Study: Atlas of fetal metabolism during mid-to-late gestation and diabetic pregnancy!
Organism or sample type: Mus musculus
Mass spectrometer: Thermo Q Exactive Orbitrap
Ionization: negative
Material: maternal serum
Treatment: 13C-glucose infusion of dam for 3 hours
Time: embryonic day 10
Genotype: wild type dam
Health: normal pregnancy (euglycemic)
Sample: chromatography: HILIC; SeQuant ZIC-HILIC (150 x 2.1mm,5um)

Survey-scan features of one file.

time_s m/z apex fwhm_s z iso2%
630 96.9478 2.5e5 23 - -
630 194.8556 2.3e5 20 - -
630 330.8404 2.2e5 23 - -
630 232.8821 1.5e5 27 - -
630 96.9621 1.2e5 17 - -
630 182.9711 1.2e5 461 - -
630 162.9563 8.2e4 428 - -
630 434.8109 8.2e4 17 - -
630 194.9626 7.6e4 13 - -
630 96.9714 7.4e4 17 - -
630 194.9590 7.2e4 23 - -
630 184.9666 5.7e4 64 - -
630 136.9384 5.5e4 30 - -
630 352.8313 5.3e4 23 - -
630 172.9836 5.2e4 20 - -
630 96.9633 5.0e4 17 - -
630 466.9705 4.7e4 17 - -
630 183.9976 4.6e4 26 - -
630 172.9468 4.3e4 23 - -
630 450.7879 3.8e4 17 - -
630 414.8382 3.7e4 17 - -
630 184.8947 3.5e4 61 - -
630 275.0163 3.3e4 26 - -
630 91.0385 3.2e4 448 - -
630 352.8699 3.0e4 13 - -
630 623.9310 2.8e4 20 - -
630 458.8013 2.5e4 13 - -
630 136.9510 2.4e4 24 - -
630 117.0541 2.3e4 439 - -
630 548.7644 2.2e4 14 - -
630 123.9005 2.0e4 114 - -
630 127.0749 1.9e4 419 - -
630 368.0075 1.9e4 20 - -
630 128.9791 1.8e4 16 - -
630 143.0109 1.7e4 106 - -
630 120.9362 1.6e4 17 - -
630 199.0964 1.4e4 94 - -
630 127.0133 1.3e4 364 - -
630 141.0905 1.3e4 399 - -
630 216.9931 1.3e4 13 - -
630 234.8787 1.1e4 13 - -
630 150.0004 1.0e4 23 - -
633 85.0279 3.2e5 23 - -
633 176.0179 2.9e5 20 1 -
633 369.0039 1.7e5 26 1 -
633 258.9907 1.6e5 26 1 -
633 131.0244 1.5e5 16 - -
633 442.0150 9.9e4 23 - -
633 132.0277 7.8e4 16 - -
633 238.8905 6.9e4 20 - -
633 113.0134 4.6e4 13 - -
633 184.9319 4.4e4 60 - -
633 80.9636 4.1e4 458 - -
633 394.9653 2.9e4 20 - -
633 539.9819 2.9e4 13 - -
633 294.8846 2.5e4 20 - -
633 264.1593 1.3e4 23 - -
633 96.9784 1.2e4 82 - -
633 155.1063 1.1e4 368 - -
637 190.9817 1.0e5 23 - -
637 291.9958 6.4e4 13 - -
637 98.9653 5.9e4 375 - -
637 171.1376 5.8e4 468 - -
637 192.0109 5.0e4 16 - -
637 86.0312 4.6e4 23 - -
637 182.9297 4.4e4 92 - -
637 184.9341 4.3e4 43 - -
637 482.9589 2.4e4 26 - -
637 128.0701 2.4e4 33 - -
637 94.9695 1.9e4 90 - -
637 367.0088 1.9e4 20 - -
637 585.9514 1.1e4 23 - -
640 293.9961 1.5e5 20 1 78
640 371.9729 1.3e5 16 - -
640 310.9553 9.3e4 20 1 19
640 191.0531 9.0e4 23 - -
640 408.9214 8.5e4 13 - -
640 191.0569 7.5e4 20 - -
640 190.9774 6.4e4 13 - -
640 430.9156 6.0e4 13 - -
640 408.9330 4.7e4 16 - -
640 185.0266 4.0e4 47 - -
640 114.9947 3.4e4 13 - -
640 249.1438 3.3e4 13 - -
640 326.9324 3.1e4 16 - -
640 332.9374 3.1e4 16 - -
640 303.4573 2.8e4 26 - -
640 110.9940 2.0e4 16 - -
640 141.0028 1.6e4 13 - -
640 348.9131 1.4e4 20 - -
643 310.9676 4.5e5 16 1 7
643 372.9690 4.1e5 16 1 12
643 112.0105 3.4e5 20 - -
643 87.0070 2.8e5 20 - -
643 182.9372 1.4e5 50 - -
643 182.9888 1.3e5 79 - -
643 113.0138 1.2e5 16 - -
643 192.0307 1.1e5 16 - -
643 217.0144 1.1e5 16 1 -
643 192.0290 7.2e4 20 - -
643 126.9871 6.8e4 20 - -
643 450.9459 5.7e4 13 - -
643 115.0385 4.8e4 432 - -
643 114.0171 4.8e4 20 - -
643 184.9863 4.7e4 68 - -
643 88.0104 4.3e4 16 - -
643 326.9420 4.1e4 23 - -
643 168.9981 3.4e4 16 - -
643 408.9435 3.2e4 16 - -
643 216.0188 2.4e4 16 - -
643 186.1130 2.3e4 23 - -
643 215.9980 2.2e4 20 - -
643 154.9969 2.0e4 13 - -
643 226.9527 1.9e4 161 - -
643 130.9971 1.9e4 13 - -
643 169.0856 1.8e4 78 - -
643 167.9900 1.8e4 20 - -
643 233.9991 1.8e4 13 - -
643 239.9989 1.7e4 20 - -
643 110.0232 1.7e4 392 - -
643 148.0599 1.7e4 382 - -
643 128.0100 1.6e4 16 - -
643 228.2037 1.4e4 215 - -
646 190.9911 4.3e5 23 - -
646 405.0269 2.6e5 16 1 25
646 190.9464 1.9e5 20 - -
646 405.0142 1.4e5 20 - -
646 246.9760 9.9e4 26 1 -
646 190.9833 6.9e4 16 - -
646 426.9957 6.1e4 23 - -
646 250.9853 3.3e4 20 - -
646 420.9905 3.3e4 16 - -
646 597.0404 3.1e4 13 - -
646 598.0433 3.0e4 13 - -
646 427.9963 2.9e4 43 - -
646 169.0107 2.9e4 26 - -
646 228.9651 2.3e4 16 - -
646 408.0242 2.0e4 13 - -
646 205.1585 1.6e4 154 - -
646 330.9514 1.5e4 20 - -
649 213.0003 3.3e5 34 1 18
649 252.9806 9.1e4 30 1 -
649 175.0234 5.0e4 16 - -
649 427.0084 4.5e4 20 1 -
649 268.9587 3.4e4 30 - -
649 184.9495 3.1e4 20 - -
649 232.9869 2.3e4 20 - -
649 402.1058 2.3e4 30 - -
649 442.9733 2.0e4 13 - -
649 448.9775 1.7e4 23 - -
649 154.9640 1.2e4 20 - -
653 183.0283 1.2e5 85 - -
653 310.9773 1.2e5 27 1 12
653 189.1233 1.1e5 23 - -
653 234.9825 1.0e5 30 1 -
653 338.9872 5.2e4 51 - -
653 332.9588 4.5e4 27 - -
653 228.9741 4.1e4 30 - -
653 332.9481 4.0e4 30 - -
653 408.9539 2.6e4 13 - -
653 211.1051 2.1e4 21 - -
653 424.0879 2.1e4 27 - -
653 250.9563 2.0e4 20 - -
653 318.9519 1.5e4 30 - -
653 286.9561 1.4e4 30 - -
656 345.0775 3.4e4 17 1 -
656 367.0592 1.9e4 21 - -
656 354.9288 1.3e4 30 - -
656 354.9410 1.1e4 24 - -
660 131.0810 1.5e5 24 1 5
660 251.0403 3.5e4 24 - -
660 274.9753 2.7e4 31 - -
660 246.9903 1.5e4 21 - -
663 182.9544 1.1e5 96 - -
663 308.0563 4.6e4 103 - -
663 216.9271 4.0e4 90 - -
663 182.9482 3.7e4 142 - -
663 184.9510 3.1e4 117 - -
663 189.0720 2.5e4 24 - -
663 176.9345 2.1e4 90 - -
663 205.0496 1.9e4 21 - -
663 254.9119 1.3e4 77 - -
663 184.9431 1.2e4 93 - -
663 271.0215 1.2e4 17 - -
663 267.0054 1.1e4 14 - -
663 116.9055 1.0e4 318 - -
663 134.9239 1.0e4 53 - -
666 94.9914 7.3e4 21 - -
666 182.9812 2.5e4 21 - -
666 198.9162 1.0e4 80 - -
670 341.0986 2.0e4 21 - -
673 343.9935 9.6e4 14 - -
673 267.9612 5.4e4 73 - -
673 187.1190 1.8e4 25 - -
677 264.9510 2.6e5 83 1 7
677 182.9344 1.2e5 32 - -
681 182.8964 1.1e5 43 - -
681 159.1124 1.0e5 25 1 -
681 174.9455 5.9e4 100 - -
681 386.0321 4.4e4 21 - -
681 279.0717 3.9e4 21 - -
681 199.1049 3.2e4 25 - -
681 243.0952 2.0e4 18 - -
681 217.1031 1.9e4 18 - -
681 233.0808 1.7e4 21 - -
681 301.0537 1.4e4 21 - -
681 299.0526 1.3e4 21 - -
681 265.0773 1.2e4 18 - -
681 384.9092 1.1e4 60 - -
681 295.0365 1.0e4 14 - -
681 289.9429 9.7e3 66 - -
684 162.8918 2.7e4 28 - -
684 159.8924 2.0e4 25 - -
684 239.8703 1.6e4 25 - -
684 236.9204 1.2e4 43 - -
684 172.9159 1.2e4 46 - -
684 214.9383 9.8e3 46 - -
688 240.8696 4.2e4 25 - -
688 238.8690 3.3e4 25 - -
688 237.8700 3.0e4 22 - -
688 234.8709 2.8e4 25 - -
688 160.8910 1.9e4 28 - -
688 248.0224 1.8e4 25 - -
688 242.8716 1.8e4 28 - -
688 156.8935 1.8e4 28 - -
688 236.8691 1.6e4 25 - -
688 252.9232 1.3e4 76 - -
688 164.8940 1.3e4 28 - -
688 161.8925 1.2e4 18 - -
688 169.0858 1.2e4 39 - -
688 308.9148 1.1e4 56 - -
688 271.4717 1.0e4 15 - -
691 521.9810 4.8e4 25 - -
691 136.9606 3.9e4 67 - -
691 204.9118 3.5e4 53 - -
691 543.9488 2.4e4 28 - -
691 134.9714 1.9e4 53 - -
691 148.9604 1.4e4 53 - -
691 175.0866 1.2e4 42 - -
691 260.8912 9.7e3 43 - -
695 94.9914 8.4e4 28 - -
695 118.9500 6.7e4 70 - -
695 224.9144 4.0e4 49 - -
695 136.9480 3.5e4 63 - -
695 192.9181 3.2e4 59 - -
695 152.9255 3.1e4 66 - -
695 254.9181 2.6e4 50 - -
695 286.0121 2.4e4 56 - -
695 305.0615 2.3e4 22 - -
695 180.9509 2.0e4 60 - -
695 258.8907 1.4e4 35 - -
695 290.0281 1.3e4 56 - -
695 154.9582 1.1e4 56 - -
695 194.9509 1.1e4 39 - -
695 132.9827 1.1e4 49 - -
699 156.9416 9.7e4 56 - -
699 188.9379 7.5e4 57 - -
699 140.9640 7.5e4 53 1 15
699 184.9664 6.8e4 70 - -
699 158.9425 6.5e4 60 - -
699 222.9139 4.5e4 50 - -
699 180.9567 4.0e4 39 - -
699 176.9408 3.7e4 56 - -
699 228.9307 3.3e4 42 - -
699 246.9288 1.9e4 35 - -
699 174.9163 1.5e4 56 - -
699 158.9745 1.5e4 49 - -
699 268.0703 1.4e4 49 - -
699 264.9073 1.3e4 29 - -
699 272.0178 1.2e4 53 - -
699 312.0099 1.1e4 43 - -
699 238.9094 1.1e4 63 - -
699 238.8877 1.0e4 43 - -
699 234.9313 9.9e3 18 - -
702 182.9363 1.3e5 41 - -
702 250.9467 4.8e4 60 - -
702 206.9485 2.6e4 53 - -
702 320.8943 1.6e4 32 - -
702 294.9033 1.3e4 49 - -
702 178.9019 1.3e4 297 - -
702 244.9047 1.3e4 46 - -
702 226.1074 1.1e4 307 - -
702 300.9016 1.0e4 36 - -
706 394.0764 4.7e4 25 - -
706 123.9449 3.8e4 14 - -
706 105.9343 3.7e4 21 - -
706 231.9909 3.0e4 25 - -
706 182.9784 2.4e4 43 - -
706 280.9027 1.1e4 39 - -
709 184.9341 3.4e4 39 - -
709 153.0653 3.0e4 31 - -
709 351.0090 1.9e4 24 - -
709 350.0866 1.8e4 21 - -
709 202.0497 1.7e4 28 - -
709 327.0303 1.3e4 34 - -
709 305.0359 1.3e4 34 - -
709 323.1447 1.2e4 21 - -
713 231.9482 2.9e4 49 - -
713 265.0443 2.4e4 41 - -
713 309.0518 2.4e4 37 - -
713 281.0209 2.1e4 37 - -
713 251.9347 1.9e4 41 - -
713 357.0255 1.6e4 34 - -
713 125.0592 9.8e3 307 - -
713 237.0904 9.7e3 300 - -
716 202.9416 9.1e4 49 - -
716 246.9906 7.4e4 20 - -
716 287.0379 4.7e4 37 - -
716 204.9372 3.5e4 49 - -
716 455.1255 1.5e4 23 - -
716 303.0117 1.1e4 27 - -
719 319.0621 3.5e5 30 1 6
719 251.0614 8.3e4 30 - -
719 229.9528 6.6e4 52 - -
719 154.0605 5.8e4 34 - -
719 371.1746 5.5e4 27 1 -
719 243.0739 4.8e4 23 - -
719 286.9329 4.3e4 87 - -
719 168.0486 4.1e4 451 - -
719 413.1301 4.1e4 30 - -
719 145.0519 3.7e4 20 - -
719 281.0299 3.4e4 27 - -
719 359.0933 2.6e4 27 - -
719 329.1582 2.3e4 20 - -
719 205.0852 2.2e4 37 - -
719 381.2015 2.0e4 120 - -
719 145.0861 1.9e4 16 - -
719 447.0061 1.8e4 30 - -
719 595.2121 1.6e4 17 - -
719 120.0109 1.5e4 83 - -
719 143.0809 1.4e4 27 - -
719 387.1514 1.3e4 16 - -
719 433.1297 1.3e4 23 - -
719 449.1168 1.3e4 16 - -
719 285.0919 1.2e4 16 - -
719 316.8888 1.1e4 95 - -
719 466.9990 1.1e4 30 - -
719 297.1518 1.1e4 62 - -
722 313.1845 4.3e5 23 1 -
722 185.0892 4.3e5 27 1 -
722 237.1233 3.4e5 351 1 -
722 194.9044 3.1e5 51 - -
722 265.0561 3.0e5 27 1 -
722 169.0967 2.4e5 51 1 -
722 229.0793 1.8e5 30 1 -
722 331.1823 1.4e5 23 1 13
722 203.0873 1.4e5 41 - -
722 347.1597 8.6e4 23 1 -
722 353.1768 8.2e4 20 - -
722 291.2028 7.4e4 20 - -
722 433.1427 6.7e4 27 - -
722 239.1390 5.7e4 455 1 -
722 269.0721 5.6e4 30 - -
722 146.0938 5.6e4 23 - -
722 345.0582 5.0e4 27 - -
722 356.1849 4.9e4 23 - -
722 167.0561 4.6e4 455 - -
722 419.1483 4.3e4 23 - -
722 351.1815 4.2e4 23 - -
722 411.1485 4.1e4 27 - -
722 334.1404 4.1e4 30 - -
722 245.0533 3.5e4 23 - -
722 459.2767 3.5e4 20 1 -
722 427.1259 3.3e4 23 - -
722 397.1662 3.2e4 23 - -
722 340.1826 3.1e4 23 - -
722 245.0224 2.9e4 23 - -
722 267.0354 2.9e4 30 - -
722 423.0355 2.5e4 20 - -
722 212.0876 2.5e4 41 - -
722 385.0145 2.4e4 27 - -
722 481.2708 2.3e4 16 - -
722 499.2691 2.2e4 23 - -
722 515.2459 2.2e4 23 - -
722 199.0683 2.1e4 27 - -
722 457.0176 1.9e4 34 - -
722 327.0479 1.9e4 23 - -
722 437.1462 1.8e4 27 - -
722 479.2755 1.8e4 13 - -
722 165.0628 1.7e4 27 - -
722 581.2170 1.7e4 16 - -
722 201.0634 1.6e4 23 - -
722 475.2539 1.4e4 16 - -
722 181.0578 1.3e4 16 - -
722 307.0278 1.3e4 27 - -
722 188.0916 1.3e4 71 - -
722 475.1338 1.1e4 16 - -
722 217.0148 1.0e4 57 - -
722 565.2402 9.9e3 13 - -
726 219.0650 1.4e5 34 1 -
726 145.1149 9.0e4 23 - -
726 145.0493 8.4e4 23 - -
726 241.0850 8.4e4 27 - -
726 117.9271 5.8e4 58 - -
726 291.0540 5.2e4 37 - -
726 115.9191 3.9e4 34 - -
726 293.1749 3.1e4 303 - -
726 114.9325 2.8e4 47 - -
726 427.0067 2.8e4 34 - -
726 278.9195 2.5e4 48 - -
